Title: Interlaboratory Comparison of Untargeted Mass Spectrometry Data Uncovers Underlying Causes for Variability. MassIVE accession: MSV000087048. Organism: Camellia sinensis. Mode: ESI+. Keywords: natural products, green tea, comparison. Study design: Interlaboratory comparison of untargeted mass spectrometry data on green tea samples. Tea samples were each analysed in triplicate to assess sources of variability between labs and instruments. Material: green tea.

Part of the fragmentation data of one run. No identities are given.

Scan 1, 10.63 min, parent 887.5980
           Mass  norm. int. [%]
-------------------------------
        591.260             100
        609.271              54
        869.556              45
        592.263              39
        870.561              30
        610.274              22
        871.564               9
        593.266               9
        608.262               8
        611.275               4

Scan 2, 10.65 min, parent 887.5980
           Mass  norm. int. [%]
-------------------------------
        591.260             100
        609.271              54
        869.556              44
        592.263              40
        870.560              28
        610.274              22
        871.562               9
        593.266               9
        608.261               8
        611.276               4

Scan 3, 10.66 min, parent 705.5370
           Mass  norm. int. [%]
-------------------------------
        663.455             100
        607.388              95

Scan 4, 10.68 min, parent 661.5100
           Mass  norm. int. [%]
-------------------------------
        607.389             100
        551.329              65
        608.397              35
        575.268              26
        552.333              25
        495.266              21

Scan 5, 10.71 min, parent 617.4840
           Mass  norm. int. [%]
-------------------------------
        617.460             100
        617.538               4
        617.395               1
        616.454               1
        616.555               1
        617.324               1

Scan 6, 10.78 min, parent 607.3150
           Mass  norm. int. [%]
-------------------------------
        547.271             100

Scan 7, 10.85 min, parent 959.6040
           Mass  norm. int. [%]
-------------------------------
        959.570             100
        959.671               2
        959.474               1

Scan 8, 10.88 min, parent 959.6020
           Mass  norm. int. [%]
-------------------------------
        959.570             100
        959.668               3
        959.476               1
        959.726               1
        959.758               1

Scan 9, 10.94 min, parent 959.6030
           Mass  norm. int. [%]
-------------------------------
        429.086             100
        281.050              90
        355.067              89
        221.086              67
        503.108              59
        886.561              55
        793.560              54
        877.465              51
        720.489              46

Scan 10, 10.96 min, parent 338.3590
           Mass  norm. int. [%]
-------------------------------
        256.264             100
        257.267              18

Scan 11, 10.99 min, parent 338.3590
           Mass  norm. int. [%]
-------------------------------
        256.264             100
        257.267              17

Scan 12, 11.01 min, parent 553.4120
           Mass  norm. int. [%]
-------------------------------
        313.181             100
        314.184              20
        315.179               7
        263.198               6

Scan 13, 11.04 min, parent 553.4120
           Mass  norm. int. [%]
-------------------------------
        313.181             100
        314.184              19
        315.179               7
        263.198               6

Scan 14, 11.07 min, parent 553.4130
           Mass  norm. int. [%]
-------------------------------
        313.181             100
        314.184              20
        263.199               7
        315.178               6

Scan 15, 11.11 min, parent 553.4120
           Mass  norm. int. [%]
-------------------------------
        313.181             100
        314.184              17
        315.178               7
        263.198               5

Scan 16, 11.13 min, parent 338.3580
           Mass  norm. int. [%]
-------------------------------
        321.316             100
        303.305              83
         97.102              49
         83.086              38
        135.117              32
        111.118              31
        322.319              27
        149.133              27
         95.086              26
        114.092              25

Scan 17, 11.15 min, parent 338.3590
           Mass  norm. int. [%]
-------------------------------
        321.316             100
        303.305              83
         97.102              49
         83.086              37
        111.117              36
        135.117              33
        149.133              29
         95.086              27
        322.319              25
        114.092              25

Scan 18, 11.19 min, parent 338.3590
           Mass  norm. int. [%]
-------------------------------
        321.316             100
        303.305              81
         97.102              51
        135.118              41
         83.086              39
        111.117              35
        149.133              30
         95.086              29
        109.102              26
        322.320              25

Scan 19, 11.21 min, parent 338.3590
           Mass  norm. int. [%]
-------------------------------
        321.316             100
        303.305              83
         97.102              48
        256.264              44
         83.086              37
        111.117              35
        149.133              31
        135.117              29
        114.091              27
         95.086              26

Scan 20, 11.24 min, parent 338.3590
           Mass  norm. int. [%]
-------------------------------
        321.316             100
        303.304              72
        256.264              57
         97.102              45
         83.086              38
        111.117              32
        135.117              29
        114.092              26
         95.086              26
        149.133              25

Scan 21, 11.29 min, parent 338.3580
           Mass  norm. int. [%]
-------------------------------
        321.315             100
        303.305              80
        256.263              52
         97.102              44
         83.086              40
        135.118              37
        111.118              35
        149.133              29
         95.086              28
        114.092              25

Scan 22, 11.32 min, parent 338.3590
           Mass  norm. int. [%]
-------------------------------
        256.264             100
        321.315              99
        303.305              93
         97.101              50
         83.086              42
         95.087              34
        111.118              32
        135.118              31
        114.092              29
        149.132              28

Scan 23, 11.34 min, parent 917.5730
           Mass  norm. int. [%]
-------------------------------
        589.245             100
        620.262              68
        900.537              65
        639.246              47
        621.231              42
        901.541              41
        899.531              39
        590.248              37
        621.268              36
        641.259              33

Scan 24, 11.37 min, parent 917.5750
           Mass  norm. int. [%]
-------------------------------
        589.245             100
        621.246              74
        620.262              67
        900.535              60
        639.247              44
        590.247              37
        899.529              33
        901.543              29
        534.226              28
        641.258              27

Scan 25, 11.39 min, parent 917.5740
           Mass  norm. int. [%]
-------------------------------
        589.244             100
        620.262              58
        621.240              54
        900.533              47
        590.248              38
        639.245              34
        899.531              29
        901.540              28
        534.225              22
        641.258              22

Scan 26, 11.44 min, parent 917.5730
           Mass  norm. int. [%]
-------------------------------
        589.245             100
        621.248              48
        620.264              45
        900.537              43
        590.248              40
        639.246              31
        899.530              26
        901.539              22
        534.228              18
        641.258              17

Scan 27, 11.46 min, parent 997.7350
           Mass  norm. int. [%]
-------------------------------
        997.700             100
        997.799               3
        997.599               1

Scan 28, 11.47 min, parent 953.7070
           Mass  norm. int. [%]
-------------------------------
        953.674             100
        953.769               3
        953.578               1

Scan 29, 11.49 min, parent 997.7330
           Mass  norm. int. [%]
-------------------------------
        997.700             100
        997.798               2
        997.603               1

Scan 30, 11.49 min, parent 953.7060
           Mass  norm. int. [%]
-------------------------------
        953.674             100
        953.776               2
        953.574               1
        953.506               1
        954.091               1

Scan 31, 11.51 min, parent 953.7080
           Mass  norm. int. [%]
-------------------------------
        953.674             100
        953.776               2
        953.508               1
        953.577               1

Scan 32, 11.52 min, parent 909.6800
           Mass  norm. int. [%]
-------------------------------
        909.648             100
        909.747               2
        909.539               1
        910.055               1

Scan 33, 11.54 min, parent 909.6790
           Mass  norm. int. [%]
-------------------------------
        909.648             100
        909.746               2
        909.538               1
        910.056               1

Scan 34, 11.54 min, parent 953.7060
           Mass  norm. int. [%]
-------------------------------
        867.627             100

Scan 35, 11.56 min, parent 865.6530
           Mass  norm. int. [%]
-------------------------------
        865.622             100
        865.719               2
        865.516               1
        866.020               1

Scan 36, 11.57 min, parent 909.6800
           Mass  norm. int. [%]
-------------------------------
        631.252             100

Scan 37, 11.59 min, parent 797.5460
           Mass  norm. int. [%]
-------------------------------
        184.074             100
        759.447              73
        778.539              72
        779.542              47
        782.566              30
        780.540              18
        760.469              17
        519.296              16
        760.435              12
        185.080              10

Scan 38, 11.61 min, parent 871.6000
           Mass  norm. int. [%]
-------------------------------
        335.259             100
        613.480              57
        593.272              52
        594.282              32
        853.495              26
        611.484              23
        614.498              21
        571.483              19
        644.839              17
        579.271              17

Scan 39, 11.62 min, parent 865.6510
           Mass  norm. int. [%]
-------------------------------
        472.806             100
        605.538              62
        488.771              61
        376.864              56
        474.822              56
        769.511              43
        474.798              35
        587.453              29
        313.280              29
        570.768              26

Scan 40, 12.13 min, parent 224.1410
           Mass  norm. int. [%]
-------------------------------
        165.055             100
        121.066              37
         93.071              31
        167.912              12
         79.055              10
        165.912               9
        166.058               8
         97.969               8
        168.948               7
        141.962               6

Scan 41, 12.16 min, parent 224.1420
           Mass  norm. int. [%]
-------------------------------
        165.056             100
         93.071              29
        121.065              28
        167.912              18
         79.054               8
        166.058               6
        168.948               5
        119.049               5
        153.912               5
        165.911               4

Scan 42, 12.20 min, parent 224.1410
           Mass  norm. int. [%]
-------------------------------
        165.055             100
         93.070              35
        121.065              32
        167.913              14
        166.060               8
         97.968               8
         79.055               8
        119.050               6
        185.903               6
        141.959               5

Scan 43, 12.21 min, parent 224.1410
           Mass  norm. int. [%]
-------------------------------
        165.055             100
         93.070              41
        121.065              32
        167.913              11
         97.971               9
         79.055               9
        119.049               8
        166.059               8
        165.913               7
        141.960               6

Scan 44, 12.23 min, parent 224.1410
           Mass  norm. int. [%]
-------------------------------
        165.055             100
         93.071              40
        121.065              31
        167.912              14
        166.057              12
         79.054              11
         97.969               8
        153.909               6
        169.907               5
        141.957               5

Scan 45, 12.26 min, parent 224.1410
           Mass  norm. int. [%]
-------------------------------
        165.055             100
         93.071              34
        121.066              28
        167.913              11
        166.060               9
        153.913               6
         79.054               6
         97.969               6
        169.906               5

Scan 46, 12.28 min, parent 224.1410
           Mass  norm. int. [%]
-------------------------------
        165.055             100
         93.071              30
        121.065              26
        166.059              13
        167.911              12
         97.970               8
         79.055               8
        168.947               6
        165.914               6
        101.952               6

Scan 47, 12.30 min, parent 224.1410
           Mass  norm. int. [%]
-------------------------------
        165.055             100
         93.071              34
        121.066              30
        166.060              10
        167.911              10
         79.054               7
         97.970               6
        165.912               5
         58.064               4

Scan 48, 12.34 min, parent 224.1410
           Mass  norm. int. [%]
-------------------------------
        165.056             100
         93.071              29
        121.066              25
         97.968              10
         79.055               9
        166.057               8
        141.960               6
        167.913               5
        165.916               5
        119.048               5

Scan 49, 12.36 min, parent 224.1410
           Mass  norm. int. [%]
-------------------------------
        165.055             100
         93.071              36
        121.065              27
        166.058              11
         79.054              11
        167.911               9
         97.969               7
        182.963               5
        122.067               5
         60.080               4

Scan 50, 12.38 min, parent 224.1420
           Mass  norm. int. [%]
-------------------------------
        165.055             100
         93.071              30
        121.066              27
        167.913              12
         97.970              10
         79.054               8
        166.059               7

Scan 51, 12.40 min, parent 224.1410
           Mass  norm. int. [%]
-------------------------------
        165.056             100
         93.071              37
        121.065              27
         97.970              11
         79.055               8
        167.912               8
        166.058               8
        141.961               5
        168.948               5

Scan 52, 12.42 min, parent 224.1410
           Mass  norm. int. [%]
-------------------------------
        165.055             100
         93.071              31
        121.065              30
        166.057              15
         97.969              13
        167.910              10
         79.054               8
        141.958               8
        119.049               6
        101.948               4

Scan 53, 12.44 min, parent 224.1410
           Mass  norm. int. [%]
-------------------------------
        165.055             100
         93.070              26
        121.066              26
         97.969              13
        167.911               9
        141.958               7
         79.055               6
        166.059               5
        185.902               5
        119.049               5

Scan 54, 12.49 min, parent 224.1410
           Mass  norm. int. [%]
-------------------------------
        165.055             100
         93.071              31
        121.066              27
        167.914               9
        166.058               8
         97.970               8
        141.960               7
         79.055               6
        101.949               6
        119.050               5

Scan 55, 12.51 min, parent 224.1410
           Mass  norm. int. [%]
-------------------------------
        165.056             100
         93.070              27
        121.066              25
        167.912              11
         79.055              11
        166.059              10
         97.970               8
        119.049               6
        101.951               6
        165.912               6

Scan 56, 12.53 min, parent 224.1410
           Mass  norm. int. [%]
-------------------------------
        165.056             100
         93.071              34
        121.065              31
        166.059              10
         97.970              10
         79.053               8
        141.959               6
        101.951               5
         58.065               5
        165.914               4

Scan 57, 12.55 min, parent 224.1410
           Mass  norm. int. [%]
-------------------------------
        165.055             100
         93.071              32
        121.065              22
         97.969              10
        166.060               9
        167.911               7
         79.054               5
        119.049               5
        101.952               5
        185.906               5

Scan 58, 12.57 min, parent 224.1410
           Mass  norm. int. [%]
-------------------------------
        165.054             100
         93.070              38
        121.065              27
         97.969              16
        166.059              14
         79.053              10
        119.050               8
        141.960               7
         94.074               7
        101.949               7

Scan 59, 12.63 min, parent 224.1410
           Mass  norm. int. [%]
-------------------------------
        165.055             100
         93.071              33
        121.065              32
        166.057              13
         79.054              10
         97.970               9
        167.910               6
         58.065               5
        119.051               4
        165.911               4

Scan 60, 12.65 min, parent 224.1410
           Mass  norm. int. [%]
-------------------------------
        165.055             100
         93.070              34
        121.065              31
         97.969              14
         79.054              14
        166.057              10
        101.949               6
        141.958               6
        168.950               5
        119.050               4
